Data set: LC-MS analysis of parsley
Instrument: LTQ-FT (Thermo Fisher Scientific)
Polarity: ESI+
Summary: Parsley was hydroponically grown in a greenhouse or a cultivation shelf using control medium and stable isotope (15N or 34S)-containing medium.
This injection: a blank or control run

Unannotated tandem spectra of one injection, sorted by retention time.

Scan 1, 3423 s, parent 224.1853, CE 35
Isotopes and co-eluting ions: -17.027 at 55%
strong (>30%): 207.0393 182.9442
medium (5-30%): 208.0843
weak (<5%): 210.0913 178.0075

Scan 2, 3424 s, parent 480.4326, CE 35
strong (>30%): 462.1393 423.1120 422.2143 279.1110
medium (5-30%): 463.0116 457.2976 445.5061 442.2808 439.0192 434.0300 431.2491 426.7188 420.7580 416.9817 394.6888 390.8500 365.2364 358.2714 332.3314 239.1366 220.9958 182.9456

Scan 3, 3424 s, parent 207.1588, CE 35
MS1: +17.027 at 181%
strong (>30%): 150.9672 144.9796 132.9955
medium (5-30%): 188.9857 88.9869
weak (<5%): 190.9981 179.0345 165.9372 100.9659

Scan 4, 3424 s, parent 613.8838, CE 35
strong (>30%): 595.8447 578.3525 567.6475 555.6236 539.4355 525.3146 513.2041 453.4377 405.2349 321.1627 309.3636 295.0446
medium (5-30%): 597.4283 581.3394 560.6065 503.8179 501.5955 467.1984 456.1287 407.1121 363.3192 348.8422

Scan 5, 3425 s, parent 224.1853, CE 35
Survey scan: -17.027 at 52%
strong (>30%): 207.0112 182.8629
medium (5-30%): 208.0667

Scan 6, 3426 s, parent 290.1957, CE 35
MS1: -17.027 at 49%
strong (>30%): 273.0724 272.2155
medium (5-30%): 255.1183 249.2578 227.1241 169.0901
weak (<5%): 275.1912 252.0985 245.0889 244.2267 176.1378 152.9725 148.0977

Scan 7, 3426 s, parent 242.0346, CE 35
strong (>30%): 225.0567 200.9279
medium (5-30%): 224.0676 209.8779 200.1713 187.9982 183.0991 181.2231 167.0817 135.1272 122.9439 109.1407
weak (<5%): 218.7578 206.1215 196.0899 183.8874 171.9740 170.8342 164.9442 155.1120 127.8689 107.0588

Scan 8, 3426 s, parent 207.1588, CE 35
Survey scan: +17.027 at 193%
strong (>30%): 151.0747 145.0389 132.9904
medium (5-30%): 189.1094 88.8798
weak (<5%): 190.9486 179.0224 165.8288 165.1136 160.9760

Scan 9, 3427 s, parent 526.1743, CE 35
strong (>30%): 509.3835 508.2119 507.0148 502.8317 494.0919 483.2640 482.1867 463.4476 449.4257 437.4119 411.9883 298.0518
medium (5-30%): 487.7331 472.0311 466.8323 465.4601 450.9410 353.3524 351.2516 340.2565 265.9118 201.0741

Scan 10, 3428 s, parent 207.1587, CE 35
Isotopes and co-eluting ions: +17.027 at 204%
strong (>30%): 150.9684 145.0423 132.9346
medium (5-30%): 188.9880 88.9776
weak (<5%): 191.0156 165.9353 148.9421

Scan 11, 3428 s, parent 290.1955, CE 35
strong (>30%): 273.0551 272.2361
medium (5-30%): 254.9622 249.1437 226.8534
weak (<5%): 268.7025 254.0186 246.2429 218.7840 196.8853 177.0016 172.1644 169.1665 164.0355

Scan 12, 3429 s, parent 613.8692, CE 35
strong (>30%): 596.0175 569.3619 567.3777 566.6808 551.5303 481.3494 439.0270 393.9501 251.0464
medium (5-30%): 596.7703 578.4954 568.0118 550.3720 531.0948 525.2056 492.1050 483.1439 451.1981 399.1844 339.1698 335.2295 209.1116

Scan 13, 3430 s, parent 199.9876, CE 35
strong (>30%): 158.8477

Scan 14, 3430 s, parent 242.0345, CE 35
strong (>30%): 200.9877
medium (5-30%): 224.9915 224.1060 223.1478 213.9732 196.0698 183.1519 135.1420 120.9369 95.0287
weak (<5%): 208.8062 206.0879 205.0845 199.0759 198.1189 181.0058 166.0632 145.1134 143.0988 123.0370 117.0291 108.0602

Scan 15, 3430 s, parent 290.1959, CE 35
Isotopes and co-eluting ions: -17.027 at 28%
strong (>30%): 272.8984
medium (5-30%): 272.0095 255.0391 248.9557 244.1846 226.8276
weak (<5%): 281.0762 258.9623 231.9112 185.0275 171.0853 169.1469 152.0681 150.9814 108.9354

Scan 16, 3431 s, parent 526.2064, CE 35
strong (>30%): 508.6766 508.0235 499.2334 485.2169 484.1844 480.2758 475.5295 467.1328 425.2740 411.0982
medium (5-30%): 517.4272 510.7538 493.4565 491.2982 482.7618 479.4778 445.6724 428.0289 401.9448 375.2781 354.4305 336.2549

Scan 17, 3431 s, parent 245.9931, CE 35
strong (>30%): 229.0069 204.9320
medium (5-30%): 228.0851 227.2553 222.9621 213.1026 202.2186 174.9090
weak (<5%): 236.0140 234.9131 234.0300 225.7475 216.0565 214.1814 207.1537 203.2101 200.2122 199.1521 169.1498 78.9920

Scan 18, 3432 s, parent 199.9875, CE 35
strong (>30%): 158.9529

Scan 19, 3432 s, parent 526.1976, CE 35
strong (>30%): 508.5172 507.8872 398.0386
medium (5-30%): 509.4666 484.7842 483.6689 477.9850 471.1082 466.1040 459.2596 458.4627 453.1008 409.0618 399.2594 381.4526 366.1396 329.8393 291.2874 251.2660
weak (<5%): 298.0347 212.1665

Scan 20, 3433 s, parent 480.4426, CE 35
strong (>30%): 463.3910 462.3736 433.9494 423.4230
medium (5-30%): 465.8101 444.9754 444.0367 435.2055 429.1230 421.9082 403.3307 389.9906 379.0776 376.7456 367.2620 357.8320 343.6588 337.0507 308.2250 301.0739 195.0283 179.2030

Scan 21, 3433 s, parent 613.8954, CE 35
strong (>30%): 596.2492 583.9111 567.1855 513.4341 498.5616 466.0701 465.3867 428.1373 413.0700 407.0907 399.9568 397.2666 381.4317 357.3566 351.0682 297.0497 281.1867 235.1713
medium (5-30%): 597.0705 572.9832 565.1984 554.1844

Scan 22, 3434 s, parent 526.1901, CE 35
strong (>30%): 509.3019 508.3669 498.0862 482.0383 480.5211 477.0650 466.6898 434.2205 422.1371 346.8268 295.2037
medium (5-30%): 517.7850 490.6989 473.1567 378.3477 330.1496 279.0973 237.2124

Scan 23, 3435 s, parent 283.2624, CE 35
strong (>30%): 265.1899
medium (5-30%): 267.0611 253.2927 241.9775 225.0696 209.0632 195.2293 191.2301 177.0049 165.1617 163.1547 154.9695 149.0907 137.1482 135.0278 123.1470 120.9858 109.0954 97.0039 94.9702 93.0674
weak (<5%): 106.9971

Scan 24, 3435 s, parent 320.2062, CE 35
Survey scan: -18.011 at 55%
strong (>30%): 302.9974 302.1528 284.7266
medium (5-30%): 288.1803 279.0628 274.9635 274.0036 271.2904 266.9573 262.1004 244.2097 243.0639 184.9516 169.1799 166.9615 138.9734 126.9488 123.1020 112.8412 100.9545 99.0370 97.0540

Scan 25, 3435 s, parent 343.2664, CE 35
strong (>30%): 325.2343
weak (<5%): 307.1658 301.7942

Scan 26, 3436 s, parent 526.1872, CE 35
strong (>30%): 508.0546 502.5654 495.3362 489.8781 462.8549 355.3593
medium (5-30%): 508.6951 507.1877 506.5406 494.1412 484.6841 479.9078 450.3964 423.0195 410.1182 391.8848 381.2853 379.9770 299.1910 295.3324

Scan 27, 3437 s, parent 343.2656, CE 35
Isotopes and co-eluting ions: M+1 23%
strong (>30%): 325.2588
medium (5-30%): 307.2381
weak (<5%): 301.9232 255.0826

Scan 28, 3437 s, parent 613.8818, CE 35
strong (>30%): 595.4912 553.3923 550.1070 239.8663
medium (5-30%): 596.5602 579.0843 567.6138 556.5084 542.5660 496.5770 493.5989 469.4389 439.4648 411.1275 346.9152 334.2577 314.2625 306.7769 297.1568 235.2869

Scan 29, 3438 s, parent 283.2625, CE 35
strong (>30%): 265.1909 247.1842
medium (5-30%): 267.1376 241.8375 239.1563 237.1341 225.1064 212.9969 209.1627 185.1484 165.1377 163.1592 141.1254 137.0630 135.1128 123.0313 121.0821 108.9696 97.1291 94.8797
weak (<5%): 177.1496 151.0527

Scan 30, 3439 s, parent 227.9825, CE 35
strong (>30%): 186.9518
weak (<5%): 210.1376 209.1432 193.1310

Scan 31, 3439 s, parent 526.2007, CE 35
strong (>30%): 517.9341 508.1562 495.9387 493.2911 490.2722 479.7521 463.7628 451.6910 409.0856 393.8502 314.9338 310.9717 193.0577 183.0467
medium (5-30%): 460.7289 449.4300 363.9148 363.3003 304.0067 233.1321

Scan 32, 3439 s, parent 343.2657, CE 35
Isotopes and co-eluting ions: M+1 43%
strong (>30%): 325.2159
medium (5-30%): 307.2505
weak (<5%): 302.0365 284.9197 255.0612

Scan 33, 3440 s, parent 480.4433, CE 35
strong (>30%): 462.9628 462.2856
medium (5-30%): 463.7552 459.5627 457.7496 445.3152 444.1211 434.0039 424.3063 423.2931 420.2347 408.4694 402.8529 393.2782 381.2537 365.1399 358.9280 287.0227 228.0371 153.0388 151.8542 141.0428

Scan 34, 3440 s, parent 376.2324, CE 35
strong (>30%): 359.2229 358.2152 341.1897 299.3545
medium (5-30%): 352.6523 334.7832 330.1529 327.1908 312.8194 301.2481 293.1313 292.1690 285.0670 278.2461 267.0218 251.1921 221.0777 205.9268 196.9173 183.0150 123.0715 113.0905

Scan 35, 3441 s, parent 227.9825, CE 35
strong (>30%): 186.9358
weak (<5%): 211.1086 210.1136 209.1110 193.0285

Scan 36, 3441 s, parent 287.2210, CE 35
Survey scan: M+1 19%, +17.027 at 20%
strong (>30%): 269.1900 246.0033
medium (5-30%): 280.1099 270.1563 243.1672 241.1076 229.1308 227.0457 222.7793 213.1059 186.9615 184.9607 177.1405 174.9227 123.1147
weak (<5%): 225.0801 216.0560 206.8972 169.0731 161.1164 125.0350 110.9999

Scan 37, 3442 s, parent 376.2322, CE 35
strong (>30%): 358.9546 358.2080 352.7329 340.9621 334.8402
medium (5-30%): 344.8444 331.1656 330.0558 327.0784 323.1988 308.6631 293.0200 254.1545 237.1147 213.1642 199.1094 155.0014 123.1216
weak (<5%): 347.8109 312.9385 241.0511 112.9458

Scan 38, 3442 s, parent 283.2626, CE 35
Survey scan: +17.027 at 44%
strong (>30%): 265.1592 247.2576 241.9760 94.9979
medium (5-30%): 266.9359 241.1897 239.0920 225.0198 223.1378 213.2719 191.1375 177.2003 164.9930 162.9651 155.1257 151.0487 149.0092 143.0275 135.0146 122.9709 121.1266 109.0855

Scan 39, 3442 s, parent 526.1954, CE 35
strong (>30%): 515.8771 507.8591 484.3759 482.5073 469.9037 393.3291 381.2911 163.0781
medium (5-30%): 510.5443 509.1480 485.3068 469.1584 468.2434 429.7662 422.1296 382.1758 371.1609 281.9045 221.2292

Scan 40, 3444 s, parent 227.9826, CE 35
strong (>30%): 186.9149
medium (5-30%): 211.1957 210.0744 209.1091 193.1803
weak (<5%): 198.1170 175.1951 169.9728 169.1238

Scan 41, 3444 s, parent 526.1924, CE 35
strong (>30%): 507.5984 484.7493 482.0071 400.1957 169.9443
medium (5-30%): 524.4130 509.1429 505.9628 483.3406 481.0094 480.2879 466.1804 465.3003 464.2720 436.2785 406.7679 397.4835 364.1480 355.9079 293.3114 210.9569 195.0941

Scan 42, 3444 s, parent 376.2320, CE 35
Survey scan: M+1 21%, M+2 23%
strong (>30%): 359.0959 358.2408 341.1855 340.3523 334.8064 327.0234 294.9029
medium (5-30%): 348.9872 330.0403 313.3860 293.0851 285.3012 264.9986 253.1543 213.0519 210.2019 189.0561 159.1322 150.9250 136.8236 134.9467 113.0752

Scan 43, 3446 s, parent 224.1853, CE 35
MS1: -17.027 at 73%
strong (>30%): 207.1577 182.9260
medium (5-30%): 208.0352 206.2608 200.8293
weak (<5%): 178.1085

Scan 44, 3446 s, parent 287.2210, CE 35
strong (>30%): 269.3003 255.1341 174.9578
medium (5-30%): 270.2239 254.0789 251.0364 241.1276 227.2065 224.9627 223.1099 215.0304 213.0643 199.0630 187.0875 177.1835 171.1317 163.1536 160.9695 144.9876 133.1391 125.0607 123.0846

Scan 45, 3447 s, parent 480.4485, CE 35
strong (>30%): 464.6518 463.0233 461.9172 435.0007 420.2725 364.9955 167.2124
medium (5-30%): 454.3498 452.4033 444.4104 440.0305 436.1916 434.0633 428.8523 421.2608 397.4748 323.2756 283.0003 238.2229 224.7826 168.1924 155.0162

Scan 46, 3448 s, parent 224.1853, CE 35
strong (>30%): 207.0255 182.8188
medium (5-30%): 207.9695 200.8595
weak (<5%): 177.9655

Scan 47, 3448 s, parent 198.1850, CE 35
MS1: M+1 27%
strong (>30%): 121.0401 106.9731 96.8905 95.0234 82.9504 81.0329 68.9043
medium (5-30%): 180.0820 163.0311 138.9764 134.9615 128.1050 114.0728 111.0527 108.9704 100.0434 92.9918 86.0274 78.9587 71.9951 70.9878 66.9421

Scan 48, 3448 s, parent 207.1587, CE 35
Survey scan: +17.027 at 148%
strong (>30%): 151.0132 145.1093 133.0486
medium (5-30%): 189.1843 89.0073
weak (<5%): 190.9179 149.0195

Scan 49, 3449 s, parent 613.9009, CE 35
strong (>30%): 595.7608 556.3136 553.4651 551.3920 525.4269 512.1321 481.5648 456.2924 455.4907 413.2409 369.0356 325.0872 292.8693 231.2227
medium (5-30%): 606.9227 423.4144 381.1512 377.9548 367.3846 290.2417 251.2434 227.2019

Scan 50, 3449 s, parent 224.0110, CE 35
strong (>30%): 207.0258 182.8296
medium (5-30%): 208.0689 205.0150 200.7895
weak (<5%): 210.0866 209.1150 165.0239 152.9946 152.0378

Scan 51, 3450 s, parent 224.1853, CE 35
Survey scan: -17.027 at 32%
strong (>30%): 207.0424 182.8780
medium (5-30%): 208.0879
weak (<5%): 210.0386 200.8721 178.0621

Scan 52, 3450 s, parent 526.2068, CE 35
strong (>30%): 508.1931 493.2463 490.1121 482.5532
medium (5-30%): 517.6132 510.8851 508.8810 490.9409 486.0114 484.9753 480.1696 470.0663 466.3737 438.1625 436.9562 406.1432 395.6823 354.1321 305.1290 299.2506 296.2494 168.9340

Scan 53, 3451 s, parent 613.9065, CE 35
strong (>30%): 597.7996 596.4111 595.5576 577.2122 568.3740 563.4784 558.9290 555.6387 553.4163 480.8432 434.0216 366.2747 268.2842 240.9729 194.8488
medium (5-30%): 567.5854 509.1103 483.2493 482.2004 409.0435 280.7313 202.7614

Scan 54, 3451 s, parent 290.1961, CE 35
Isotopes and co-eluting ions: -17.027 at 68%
strong (>30%): 273.0327 227.0065
medium (5-30%): 263.1302 248.8114 169.0882
weak (<5%): 267.0569 259.0114 256.9490 244.2308 230.9401 185.1722 172.1622 133.9956 108.8490

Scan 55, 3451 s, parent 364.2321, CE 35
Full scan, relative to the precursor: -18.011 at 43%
strong (>30%): 346.2473
medium (5-30%): 347.3512 333.0440 329.1352 327.6654 322.7405 315.1816 308.2986 303.9993 301.0053 276.0392 273.1219 244.9454 153.1494 115.1427 109.1239
weak (<5%): 270.1456 267.0433 186.9464 175.0585 170.8412 164.1369

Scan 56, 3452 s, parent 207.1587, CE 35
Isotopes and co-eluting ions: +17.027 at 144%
strong (>30%): 151.0571 144.9734 133.0634
medium (5-30%): 189.0359 88.9507
weak (<5%): 191.1044 178.9886 136.9491

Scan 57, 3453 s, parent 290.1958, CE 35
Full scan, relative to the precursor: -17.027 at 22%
strong (>30%): 273.1210
medium (5-30%): 258.7855 254.7805 248.1387 227.0187 220.2125 177.0480
weak (<5%): 265.3080 248.8864 244.2240 241.0598 231.0722 185.0758 155.1045 126.8581

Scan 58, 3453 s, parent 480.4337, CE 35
strong (>30%): 463.1566 462.0843 450.3114 445.1665 434.8486 434.1013 416.7256 392.9985 392.1481 356.3640 351.3482 290.2583 277.2987
medium (5-30%): 471.3150 453.3907 439.0564 436.5319 427.0824 422.2125 335.2498 251.0994 234.9214

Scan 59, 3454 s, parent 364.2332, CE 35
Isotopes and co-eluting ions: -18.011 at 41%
strong (>30%): 346.3733 329.0831
medium (5-30%): 354.8606 347.3129 343.7597 334.7958 333.1999 322.8423 318.1087 304.3771 290.1576 287.1718 276.0298 265.7397 223.0998 222.0327 183.1871 169.1547 164.9427 141.0909 119.0773 113.0266

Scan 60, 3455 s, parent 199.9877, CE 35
strong (>30%): 158.9040
weak (<5%): 183.0661 182.0771 110.9484 98.1027 96.0676 83.8903 83.0745

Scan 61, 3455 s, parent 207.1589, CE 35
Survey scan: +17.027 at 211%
strong (>30%): 150.9333 133.0624
medium (5-30%): 189.0574 145.0463 88.9971
weak (<5%): 191.0656 179.0228 106.9988

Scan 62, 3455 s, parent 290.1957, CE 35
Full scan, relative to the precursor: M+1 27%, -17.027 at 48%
strong (>30%): 273.0044 272.1739
medium (5-30%): 258.8647 255.0941 231.9836 227.0822 191.2164 176.0050 169.1998
weak (<5%): 282.6938 267.0582 253.9944 245.9208 240.8394 228.0629 208.2393 177.9068 176.9296 154.9427 134.8873 133.1654 124.9788

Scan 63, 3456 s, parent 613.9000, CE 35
strong (>30%): 605.0095 596.3666 595.4873 568.3327 554.0710 539.3712 481.2617 337.0849 301.2645
medium (5-30%): 597.5806 553.3557 550.5697 493.8965 463.0809 451.9512 451.2201 441.2561 420.4337 368.1863 358.0099 351.4191
